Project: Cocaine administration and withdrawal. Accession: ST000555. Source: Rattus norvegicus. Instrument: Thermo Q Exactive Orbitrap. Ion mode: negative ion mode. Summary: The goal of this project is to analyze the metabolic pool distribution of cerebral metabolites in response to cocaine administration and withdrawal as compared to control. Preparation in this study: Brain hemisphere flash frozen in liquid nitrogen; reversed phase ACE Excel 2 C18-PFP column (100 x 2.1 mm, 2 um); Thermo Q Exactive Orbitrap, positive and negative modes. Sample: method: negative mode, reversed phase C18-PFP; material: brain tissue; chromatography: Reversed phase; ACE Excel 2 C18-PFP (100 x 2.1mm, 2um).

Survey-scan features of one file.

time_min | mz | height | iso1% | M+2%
5.44 | 121.0 | 1.2e4 | - | -
5.44 | 135.0 | 1.2e4 | - | -
5.44 | 900.7 | 3.6e4 | - | -
5.44 | 567.6 | 2.8e4 | - | -
5.44 | 171.1 | 2.7e4 | - | -
5.44 | 855.7 | 2.6e4 | - | -
5.44 | 416.3 | 2.1e4 | - | -
5.44 | 978.0 | 1.9e4 | - | -
5.44 | 824.5 | 1.6e4 | - | -
5.44 | 651.5 | 1.5e4 | - | -
5.44 | 739.6 | 1.3e4 | - | -
5.44 | 348.4 | 1.1e4 | - | -
5.45 | 764.4 | 2.3e4 | - | -
5.45 | 243.3 | 2.1e4 | - | -
5.45 | 185.1 | 1.3e4 | - | -
5.45 | 410.5 | 1.3e4 | - | -
5.46 | 629.3 | 3.2e4 | - | -
5.46 | 668.4 | 3.1e4 | - | -
5.46 | 924.0 | 2.9e4 | - | -
5.46 | 199.2 | 2.6e4 | - | -
5.46 | 840.7 | 2.5e4 | - | -
5.46 | 360.4 | 2.1e4 | - | -
5.46 | 664.5 | 1.7e4 | - | -
5.46 | 452.5 | 1.6e4 | - | -
5.46 | 167.1 | 1.6e4 | - | -
5.46 | 798.9 | 1.6e4 | - | -
5.46 | 954.2 | 1.5e4 | - | -
5.46 | 778.9 | 1.3e4 | - | -
5.46 | 697.2 | 1.2e4 | - | -
5.46 | 434.4 | 1.2e4 | - | -
5.46 | 632.8 | 3.5e4 | - | -
5.46 | 654.5 | 3.2e4 | - | -
5.46 | 700.1 | 2.9e4 | 68 | -
5.46 | 734.8 | 2.7e4 | - | -
5.46 | 698.8 | 2.7e4 | - | -
5.46 | 719.7 | 2.6e4 | - | -
5.46 | 776.7 | 2.2e4 | - | -
5.46 | 838.2 | 2.2e4 | - | -
5.46 | 506.6 | 2.1e4 | - | -
5.46 | 398.4 | 2.1e4 | - | -
